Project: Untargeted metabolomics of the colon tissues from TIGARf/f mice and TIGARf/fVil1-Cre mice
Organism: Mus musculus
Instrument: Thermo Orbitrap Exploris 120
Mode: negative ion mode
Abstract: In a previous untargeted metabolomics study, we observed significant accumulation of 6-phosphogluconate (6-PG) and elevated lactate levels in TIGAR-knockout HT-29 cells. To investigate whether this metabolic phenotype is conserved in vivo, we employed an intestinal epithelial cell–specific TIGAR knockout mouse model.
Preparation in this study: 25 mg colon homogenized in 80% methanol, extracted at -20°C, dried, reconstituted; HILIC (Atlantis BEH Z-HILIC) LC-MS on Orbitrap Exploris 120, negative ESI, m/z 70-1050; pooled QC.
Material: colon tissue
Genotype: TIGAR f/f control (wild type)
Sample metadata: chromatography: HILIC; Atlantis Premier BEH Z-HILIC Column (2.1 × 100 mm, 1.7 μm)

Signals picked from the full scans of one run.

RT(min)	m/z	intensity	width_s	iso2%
5.75	305.0323	5.4e5	3	-
5.76	545.9809	1.2e6	3	-
5.76	583.1992	9.7e5	4	-
5.76	685.0065	7.8e5	2	-
5.77	116.9830	1.4e6	1	-
5.77	323.0286	4.7e5	2	-
5.77	72.9931	2.8e6	3	-
5.77	402.9945	2.7e6	2	-
5.77	853.0513	1.5e6	2	-
5.77	587.0296	1.4e6	3	-
5.77	992.0769	6.3e5	2	-
5.78	448.0037	1.8e6	3	-
5.78	535.0371	1.3e6	2	-
5.78	508.0123	8.8e5	3	-
5.78	150.9707	4.8e5	2	-
5.78	241.0119	3.4e6	2	-
5.78	204.9990	3.1e6	2	-
5.78	105.0194	1.3e6	3	-
5.78	637.0576	9.3e5	2	-
5.78	165.0404	8.9e5	2	-
5.78	179.0561	7.7e5	12	-
5.78	225.0075	6.5e5	2	-
5.78	659.0397	6.4e5	2	-
5.78	380.0638	4.2e5	2	-
5.79	192.0180	6.9e5	3	-
5.79	120.9809	6.3e5	2	-
5.79	358.9471	5.5e5	2	-
5.79	686.0516	5.1e5	2	-
5.79	232.0105	4.2e5	2	-
5.79	494.0414	3.7e5	2	-
5.79	158.9252	3.5e5	2	-
5.79	210.0285	3.2e6	2	-
5.79	134.0472	1.1e6	2	-
5.79	421.0639	7.1e5	2	-
5.79	476.0308	3.7e5	2	-
5.79	316.0345	3.5e5	2	-
5.79	289.9949	3.4e5	2	-
5.80	134.0176	3.2e6	4	-
5.80	112.0517	1.7e6	11	-
5.80	519.0520	1.3e6	2	-
5.80	205.0353	9.3e5	1	-
5.80	75.0088	7.1e5	2	-
5.80	125.0244	4.0e5	2	-
5.80	486.0728	3.9e5	2	-
5.80	589.0231	3.8e5	3	-
5.80	219.9781	1.3e6	1	-
5.80	134.0473	1.2e6	1	-
5.80	468.0622	7.5e5	2	89
5.80	409.0427	5.5e5	3	-
5.80	227.0231	4.7e5	2	-
5.81	322.0446	1.1e6	3	-
5.81	129.0194	5.8e5	2	-
5.81	168.9910	4.0e5	1	-
5.82	134.0472	1.2e6	1	-
5.82	87.0087	1.2e6	3	-
5.82	237.9887	6.3e5	3	-
5.82	422.0231	4.9e5	2	-
5.82	566.1228	3.9e5	4	-
5.82	147.0299	3.7e5	4	-
5.82	217.9891	3.6e5	3	-
5.82	303.0129	1.8e6	2	-
5.82	281.0309	1.3e6	2	-
5.82	205.0354	1.0e6	5	-
5.82	241.9601	7.8e5	3	-
5.82	391.0320	5.2e5	3	-
5.82	444.0316	4.0e5	2	-
5.83	112.0517	1.7e6	1	-
5.83	290.0340	7.1e5	6	-
5.83	259.9707	5.9e5	4	-
5.83	260.1252	3.5e5	3	-
5.83	134.0472	1.3e6	2	-
5.83	135.0187	5.0e5	1	-
5.83	83.0251	4.9e5	4	-
5.83	192.0231	8.8e5	4	-
5.84	88.0404	1.8e6	1	-
5.84	179.0561	7.0e5	6	-
5.84	74.0248	6.4e5	5	-
5.84	608.0544	6.3e5	2	-
5.84	83.0251	5.7e5	1	-
5.84	135.0185	5.0e5	3	-
5.84	147.0299	4.9e5	5	-
5.85	173.0091	1.0e6	3	-
5.85	129.0194	9.7e5	2	-
5.85	439.0896	4.9e5	4	-
5.85	467.0348	1.2e6	2	-
5.85	467.0910	7.4e5	2	9
5.85	457.1002	6.8e5	3	-
5.86	261.0381	9.6e5	2	-
5.86	565.0120	6.0e5	2	-
5.86	87.0087	1.2e6	2	-
5.87	192.0231	9.0e5	2	-
5.87	209.0303	4.4e5	4	-
5.87	153.0193	3.6e5	1	-
5.87	232.9762	3.6e6	2	4
5.87	586.0594	1.4e6	4	-
5.88	135.0299	3.1e6	4	-
5.88	89.0244	3.1e6	4	-
5.88	112.0517	1.6e6	3	-
5.88	87.0088	1.0e6	2	-
5.88	134.0472	9.4e5	2	-
5.88	83.0251	6.1e5	5	-
5.89	583.1993	4.7e5	4	-
5.89	199.0013	4.7e5	2	-
5.89	549.0627	3.8e5	2	-
5.89	365.0527	3.5e5	2	-
5.89	378.9808	3.4e5	2	-
5.89	629.1349	2.7e6	2	6
5.91	168.9893	1.0e6	4	-
5.91	174.0125	7.9e5	2	-
5.92	362.0501	2.6e6	3	-
5.92	319.0436	1.1e6	3	-
5.92	74.0247	5.3e5	1	-
5.92	302.0647	3.6e5	3	-
5.93	141.0169	1.4e6	10	-
5.93	134.0176	8.2e5	2	-
5.94	86.0328	9.8e5	4	-
5.94	130.0227	1.3e6	3	-
5.94	165.0404	9.9e5	1	-
5.94	87.0087	7.5e5	2	-
5.94	74.0248	7.0e5	2	-
5.95	135.0299	3.6e6	2	-
5.95	112.0517	1.5e6	1	-
5.95	791.2781	4.5e5	3	-
5.96	89.0244	3.2e6	3	-
5.96	387.1169	1.6e6	3	-
5.96	134.0176	1.4e6	2	-
5.96	608.2121	8.9e5	3	6
5.96	75.0088	7.3e5	4	-
5.96	280.0356	5.1e5	5	-
5.96	630.1938	3.8e5	5	-
5.96	145.0619	3.7e5	3	-
5.96	189.0517	2.7e6	2	-
5.96	71.0139	2.4e6	2	-
5.96	122.9853	6.1e5	4	-
5.96	209.0303	5.9e5	2	-
5.96	120.0125	4.1e5	4	-
5.97	165.0405	1.7e6	2	-
5.97	112.0517	1.4e6	1	-
5.97	74.0248	9.3e5	1	-
5.97	179.0561	6.9e5	5	-
5.97	769.1268	5.2e5	4	13
5.97	205.0354	5.2e5	9	-
5.97	495.1011	4.2e5	3	-
5.97	87.0087	1.2e6	2	-
5.97	203.0674	9.3e5	2	-
5.97	134.0281	6.7e5	3	-
5.97	301.9659	4.5e5	7	-
5.97	423.0295	4.2e5	6	-
5.97	71.0139	2.2e6	2	-
5.97	141.0170	1.3e6	1	-
5.97	424.9764	7.9e5	4	-
5.97	147.0299	5.5e5	3	-
5.97	290.0340	5.2e5	9	-
5.97	608.0431	5.0e5	4	-
5.97	118.9986	4.6e5	7	-
5.98	173.0092	1.6e6	4	-
5.99	96.9696	2.3e6	2	-
5.99	112.0517	1.5e6	2	-
5.99	192.0231	1.2e6	2	-
5.99	169.0465	9.3e5	3	-
5.99	330.5751	3.7e5	2	-
5.99	89.0244	2.9e6	4	-
5.99	141.0170	1.3e6	1	-
5.99	132.0303	5.5e5	2	107
5.99	662.1573	4.4e5	3	-
6.00	88.0405	1.4e6	3	-
6.00	306.0766	8.5e5	11	-
6.01	83.0251	4.9e5	4	-
6.01	147.0299	5.4e5	3	-
6.02	141.0170	1.4e6	2	-
6.02	168.9894	1.0e6	2	-
6.02	165.0405	1.9e6	5	-
6.02	230.5297	4.6e5	9	-
6.03	536.0687	6.7e5	2	-
6.04	200.0564	3.6e5	3	-
6.04	78.9591	3.3e6	1	-
6.05	96.9696	3.1e6	2	-
6.05	112.0517	1.4e6	5	-
6.05	141.0170	1.2e6	4	-
6.05	480.1556	3.7e5	3	-
6.06	83.0251	5.8e5	5	-
6.06	236.9880	4.8e5	6	-
6.06	364.0814	3.8e5	2	-
6.06	87.0087	1.1e6	4	-
6.06	288.0838	8.8e5	3	-
6.07	165.0405	3.0e6	2	-
6.07	173.0092	1.2e6	2	-
6.07	203.1037	8.1e5	3	-
6.07	118.9986	5.3e5	3	-
6.07	541.0341	3.9e5	2	-
6.08	519.0521	2.0e6	2	5
6.08	199.0013	9.1e5	3	-
6.08	294.9934	5.9e5	5	-
6.08	74.0247	5.3e5	3	-
6.08	313.0041	9.6e5	2	-
6.08	358.9471	8.7e5	1	-
6.09	378.9713	6.9e5	2	5
6.09	174.9374	5.4e5	1	-
6.09	216.9094	8.7e5	1	-
6.09	98.9643	4.3e5	1	-
6.10	176.9168	4.6e5	1	-
6.10	289.1154	6.4e5	3	-
6.10	83.0251	5.2e5	1	-
6.10	271.1048	4.1e5	3	-
6.10	79.9573	3.8e5	2	-
6.10	377.9930	3.4e5	2	-
6.11	216.9094	1.4e6	2	-
6.11	259.8395	4.7e5	2	-
6.11	336.0620	3.6e5	3	-
6.11	195.9268	3.5e5	2	-
6.11	231.1350	9.2e5	1	-
6.11	97.9594	7.4e5	2	-
6.11	196.8853	6.0e5	3	-
6.11	174.9374	8.6e5	2	-
6.12	83.0251	5.0e5	2	-
6.12	141.0170	1.0e6	2	-
6.12	192.0231	9.6e5	1	-
6.13	231.1350	1.2e6	2	-
6.13	610.0570	4.4e5	2	-
6.13	236.9880	3.6e5	1	-
6.13	342.0131	3.5e5	2	-
6.13	165.0404	3.6e6	2	-
6.13	174.9374	1.4e6	1	-
6.13	173.0091	9.8e5	6	-
6.13	209.0303	8.0e5	2	-
6.13	118.9986	6.5e5	2	-
6.13	282.9531	6.3e5	2	-
6.13	194.9058	4.0e5	2	-
6.14	471.0672	6.4e5	1	-
6.14	229.0024	4.1e5	1	-
6.14	329.0280	3.6e5	2	-
6.14	146.0459	3.2e6	2	-
6.14	205.0354	2.2e6	2	-
6.14	427.0058	1.1e6	5	-
6.14	335.9892	8.9e5	2	-
6.14	558.0164	8.9e5	2	-
6.14	483.0859	8.3e5	1	-
6.14	125.0245	6.1e5	2	-
6.14	102.0561	5.5e5	2	-
6.14	484.9872	3.9e5	2	-
6.15	373.0996	3.2e6	1	-
6.15	211.0013	1.5e6	2	-
6.15	402.9945	1.5e6	4	-
6.15	422.0872	1.3e6	1	-
6.15	315.0124	9.4e5	1	-
6.15	230.5297	8.6e5	2	-
6.15	298.0238	7.7e5	6	-
6.15	308.9783	7.4e5	2	-
6.15	360.1041	6.4e5	1	-
6.15	280.9494	5.4e5	2	-
6.15	711.0233	4.6e5	4	-
6.15	244.9524	4.3e5	2	-
6.15	478.0626	4.3e5	2	-
6.15	262.9631	4.2e5	2	-
6.15	442.0168	3.6e5	1	-
6.15	264.9757	8.5e5	2	-
6.15	135.0442	6.5e5	2	-
6.15	789.9455	4.1e5	3	-
6.15	361.1247	3.4e5	1	-
6.16	1034.9529	2.7e6	3	29
6.16	603.9565	2.0e6	3	-
6.16	535.9460	1.9e6	3	-
6.16	524.9615	1.6e6	2	-
6.16	166.9751	1.6e6	2	-
6.16	549.9397	1.0e6	7	-
6.16	538.9454	9.8e5	2	-
6.16	545.4315	8.2e5	2	-
6.16	545.9680	7.9e5	5	-
6.16	158.9256	7.6e5	3	-
6.16	704.6135	7.2e5	3	-
6.16	301.4747	6.6e5	2	-
6.16	272.0000	6.5e5	2	-
6.16	1046.4393	6.5e5	3	-
6.16	1012.9834	5.0e5	3	-
6.16	271.4641	4.8e5	4	-
6.16	478.0867	4.5e5	3	-
6.16	1035.4543	4.3e5	3	-
6.16	566.9569	4.2e5	3	-
6.16	86.8289	4.1e5	1	-
6.16	319.0436	4.1e5	2	-
6.16	304.9713	3.7e5	4	-
6.16	174.9925	3.7e5	2	-
6.16	334.4811	3.6e5	2	-
6.16	195.9481	3.5e5	4	-
6.16	203.0866	2.7e6	3	-
6.16	322.9939	2.7e6	2	-
6.16	607.9242	2.4e6	2	19
6.16	201.0710	1.8e6	3	19
6.16	203.0231	1.7e6	5	-
6.16	202.0263	1.5e6	5	-
6.16	87.0087	1.4e6	5	-
6.16	338.9882	1.4e6	4	-
6.16	129.0194	1.0e6	6	-
6.16	562.9061	1.0e6	4	-
6.16	789.4446	1.0e6	3	-
6.16	800.4300	9.3e5	3	-
6.16	523.9901	9.1e5	3	-
6.16	147.0299	8.3e5	5	-
6.16	349.0535	8.2e5	2	-
6.16	625.9356	7.3e5	7	-
6.16	669.9698	6.8e5	3	40
6.16	126.4981	6.7e5	3	-
6.16	447.9911	6.3e5	4	-
6.16	546.9328	5.8e5	2	-
6.16	408.0110	5.6e5	3	-
6.16	803.4304	5.6e5	3	-
6.16	195.0510	4.2e5	4	-
6.16	576.9459	4.2e5	2	-
6.16	243.0275	4.1e5	3	-
6.16	407.0527	3.9e5	1	-
6.16	880.9351	3.9e5	2	-
6.16	467.0040	3.9e5	3	-
6.16	798.9298	3.8e5	3	-
6.16	384.5080	3.7e5	3	-
6.16	809.9154	3.6e5	1	-
6.16	132.0302	3.6e5	2	-
6.16	300.0837	3.5e5	3	-
6.16	467.9994	3.4e5	3	-
6.16	243.0622	1.2e6	2	-
6.16	318.0944	1.1e6	3	-
6.16	346.0552	1.1e6	4	-
6.16	278.8717	8.7e5	4	-
6.16	284.9782	6.9e5	3	-
6.16	312.4590	6.0e5	2	-
6.16	312.4640	5.9e5	4	-
6.16	296.8823	5.6e5	4	-
6.16	547.9447	4.9e5	4	-
6.16	307.0799	4.3e5	3	-
6.16	712.2722	3.6e5	2	-
6.17	304.4705	1.1e6	2	-
6.17	508.0123	7.8e5	4	-
6.17	293.4859	5.4e5	3	-
6.17	754.2173	5.0e5	2	-
6.17	539.9427	4.9e5	2	-
6.17	466.0018	1.9e6	4	-
6.17	71.0138	1.2e6	4	-
6.17	393.4896	9.7e5	2	-
6.17	1045.9388	9.5e5	3	-
6.17	179.0561	8.2e5	8	-
6.17	528.2912	3.7e5	2	-
6.17	359.1203	3.5e5	2	-
6.17	247.0571	3.4e5	2	-
6.18	306.0766	3.2e6	3	-
6.18	565.9552	2.8e6	4	-
6.18	241.0595	2.5e6	4	-
6.18	229.0466	1.4e6	3	-
6.18	412.9108	1.3e6	4	-
6.18	272.4806	5.7e5	3	-
6.18	518.9747	5.3e5	3	-
6.18	218.0128	5.3e5	2	-
6.18	519.0520	5.3e5	2	-
6.18	428.0263	5.2e5	4	-
6.18	158.9234	4.9e5	3	-
6.18	342.4692	4.5e5	3	-
6.18	260.8608	4.3e5	2	-
6.18	75.0088	4.2e5	6	-
6.18	583.9656	4.0e5	3	-
6.18	336.9998	3.8e5	3	-
6.18	72.9931	3.8e5	4	-
6.18	318.9892	3.5e5	2	-
6.18	236.0234	1.9e6	2	-
6.18	320.0623	8.1e5	3	-
6.18	304.0786	8.0e5	3	-
6.18	135.0299	6.5e5	7	-
6.18	261.0728	4.3e5	3	-
6.18	339.1993	3.7e5	4	-
6.19	89.0244	2.6e6	2	-
6.19	393.0716	2.3e6	2	-
6.19	609.9608	1.4e6	7	21
6.19	128.0354	1.2e6	5	-
6.19	257.0780	7.2e5	2	-
6.19	116.9286	4.7e5	10	-
6.19	302.4640	4.1e5	4	-
6.19	525.4633	3.6e5	1	-
6.19	235.9737	3.5e5	5	-
6.19	368.9987	6.3e5	5	-
6.20	165.0405	1.9e6	5	-
6.20	158.9391	4.2e5	2	-
6.20	527.9698	2.1e6	8	-
6.20	538.9488	7.0e5	4	-
6.20	261.9792	5.3e5	3	-
6.23	173.0091	9.1e5	1	-
6.23	543.9442	4.0e5	8	-
6.23	397.1030	7.3e5	3	-
6.23	400.0486	5.8e5	3	-
6.24	168.9893	1.2e6	13	-
6.24	621.0376	3.4e5	7	-
6.25	226.9419	1.6e6	4	-
6.25	244.9524	5.7e5	4	-
6.25	74.0247	5.4e5	11	-
6.25	288.9594	5.0e5	3	-
6.25	196.8949	4.9e5	4	-
6.25	209.0303	3.5e5	3	-
6.25	370.9781	3.0e6	2	3
6.25	83.0251	6.5e5	16	-
6.25	205.0354	4.9e5	5	-
6.25	394.9238	4.9e5	2	-
6.25	96.9696	3.6e6	5	-
6.25	112.0517	1.4e6	7	-
6.25	194.9058	6.2e5	6	-
